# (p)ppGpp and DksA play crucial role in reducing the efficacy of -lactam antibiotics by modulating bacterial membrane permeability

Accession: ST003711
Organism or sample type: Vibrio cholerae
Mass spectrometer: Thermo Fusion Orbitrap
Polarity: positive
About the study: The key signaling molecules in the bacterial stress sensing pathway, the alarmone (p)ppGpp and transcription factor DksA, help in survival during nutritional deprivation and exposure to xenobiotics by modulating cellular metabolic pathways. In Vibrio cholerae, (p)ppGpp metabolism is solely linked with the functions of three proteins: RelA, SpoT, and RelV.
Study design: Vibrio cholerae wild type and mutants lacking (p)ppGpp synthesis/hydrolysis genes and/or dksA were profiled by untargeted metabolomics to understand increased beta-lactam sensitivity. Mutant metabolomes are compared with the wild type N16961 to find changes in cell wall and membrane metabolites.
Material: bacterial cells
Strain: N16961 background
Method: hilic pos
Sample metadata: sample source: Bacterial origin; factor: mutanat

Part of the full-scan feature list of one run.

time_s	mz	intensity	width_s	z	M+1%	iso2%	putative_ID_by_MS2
445	937.004	1.6e5	9	-	-	-
445	679.516	1.5e5	9	-	-	-
445	638.514	1.5e5	9	-	-	-
445	720.517	1.5e5	9	-	-	-
445	631.005	1.4e5	9	-	-	-
445	713.008	1.4e5	9	-	-	-
445	843.522	1.4e5	7	-	-	-
445	672.006	1.3e5	9	-	-	-
445	754.009	1.2e5	9	-	-	-
445	847.993	1.2e5	11	-	-	-
445	490.963	1.2e5	16	-	-	-
445	795.011	1.2e5	9	-	-	-
445	867.483	1.1e5	11	-	-	-
445	836.012	1.1e5	9	-	-	-
445	486.488	1.0e5	11	2	32	-
445	908.485	9.8e4	11	-	-	-
445	900.976	9.8e4	11	-	-	-
445	978.006	9.4e4	9	-	-	-
445	937.506	8.9e4	9	-	-	-
445	561.484	8.8e4	12	-	-	-
445	520.482	8.8e4	11	-	-	-
445	989.986	8.6e4	11	-	-	-
445	556.009	8.5e4	9	-	-	-
445	555.968	7.6e4	12	-	-	-
445	929.996	7.4e4	9	-	-	-
445	766.491	7.0e4	9	-	-	-
445	597.512	6.9e4	7	-	-	-
447	297.240	2.9e5	23	-	-	-
447	694.988	2.0e5	7	-	-	-
447	534.975	1.8e5	9	-	-	-
447	616.978	1.4e5	7	-	-	-
447	776.991	1.2e5	9	-	-	-
447	710.962	7.9e4	9	-	-	-
448	284.972	2.3e6	7	1	6	6
448	366.975	1.2e6	7	1	10	6
448	448.978	9.6e5	7	1	11	5
448	530.982	5.8e5	9	1	15	-
448	612.985	3.4e5	9	1	17	-
448	575.977	2.4e5	9	-	-	-
448	546.956	1.8e5	5	-	-	-
448	554.943	1.6e5	7	-	-	-
448	270.957	1.5e5	9	-	-	-
448	636.946	1.3e5	7	-	-	-
448	718.949	1.3e5	7	-	-	-
448	628.959	1.1e5	7	-	-	-
448	587.957	1.0e5	7	-	-	-
448	669.960	9.7e4	5	-	-	-
448	800.952	9.6e4	7	-	-	-
448	858.994	7.9e4	7	-	-	-
450	202.969	6.9e5	9	1	5	8
450	308.934	3.2e5	7	-	-	-
450	242.962	2.9e5	7	-	-	-
450	316.921	2.6e5	7	-	-	-
450	390.937	2.2e5	7	-	-	-
450	472.940	1.6e5	7	-	-	-
450	210.957	1.3e5	7	-	-	-
450	120.966	1.1e5	12	-	-	-
452	144.928	4.6e5	12	-	-	-
452	234.918	2.5e5	7	-	-	-
452	274.910	1.5e5	5	-	-	-
452	266.923	8.6e4	7	-	-	-
452	318.900	8.0e4	5	-	-	-
452	300.946	7.7e4	9	-	-	-
452	292.876	7.0e4	7	-	-	-
454	250.892	9.1e4	9	-	-	-
454	78.956	7.4e4	14	-	-	-
454	184.920	7.3e4	11	-	-	-
462	393.286	9.1e4	294	-	-	-	C21H37N4O3+
464	160.901	1.4e5	62	-	-	-
485	72.081	1.1e5	159	-	-	-
485	89.107	7.2e4	163	-	-	-
512	147.113	9.5e4	12	1	7	-
517	175.119	3.7e5	12	1	7	-	Arginine, C6H14N4O2 [M+H]+
517	130.098	1.9e5	14	1	6	-	C5H12N3O+
517	127.098	8.8e4	14	1	6	-	C5H11N4+
726	176.875	1.2e5	794	-	-	-
812	140.002	7.9e4	556	-	-	-
1033	304.248	7.7e4	353	-	-	-	C16H30O4 [M+NH4]+
1054	419.316	1.1e5	736	-	-	-	C26H43O4+
1058	464.143	2.3e5	294	-	-	-
1088	462.147	1.1e6	296	-	-	-
1100	445.120	9.5e4	296	-	-	-
1102	139.112	8.5e4	324	-	-	-	Isophorone, C9H14O [M+H]+
1106	463.146	3.3e5	296	-	-	-
1173	276.196	7.9e4	14	1	18	-
1175	658.510	8.2e4	7	1	37	-
1177	279.159	3.2e5	13	1	17	-
1177	482.405	1.4e5	9	1	26	-	C25H56NO7+
1177	526.431	1.4e5	9	1	34	-	C27H60NO8+
1177	570.458	1.3e5	9	1	34	-	C29H64NO9+
1177	614.484	1.1e5	11	1	27	-
1177	556.442	8.7e4	11	1	33	-
1177	512.416	8.0e4	11	1	32	-	C26H58NO8+
1177	468.390	7.8e4	9	1	24	-
1177	343.296	7.2e4	9	1	20	-	C19H39N2O3+
1177	496.421	6.7e4	9	1	29	-
1177	540.447	6.7e4	9	1	35	-	C28H62NO8+
1178	438.379	1.1e5	9	1	26	-
1178	149.023	1.0e5	11	1	10	-	C8H5O3+
1178	317.115	8.7e4	9	1	21	-
1178	452.395	6.6e4	11	1	23	-
1180	297.058	3.5e5	9	1	11	17
1180	116.053	1.1e5	11	-	-	-
1182	391.284	1.2e5	12	1	25	-
1182	371.316	1.2e5	14	1	25	-
1182	356.352	7.0e4	14	1	28	-	C22H46NO2+
1187	174.160	1.9e5	167	-	-	-
1196	663.454	8.4e4	23	1	44	11	C42H64O4P+
1196	195.186	6.9e4	12	1	11	-	C12H23N2+
1198	680.480	2.1e5	21	1	47	13
1198	721.507	7.3e4	21	-	-	-	C44H70N2O4P+
1200	532.440	2.7e5	21	1	32	7
1200	553.369	1.7e5	23	1	34	10
1217	242.284	1.2e6	11	1	17	2	Tetrabutylammonium, C16H36N [M]+
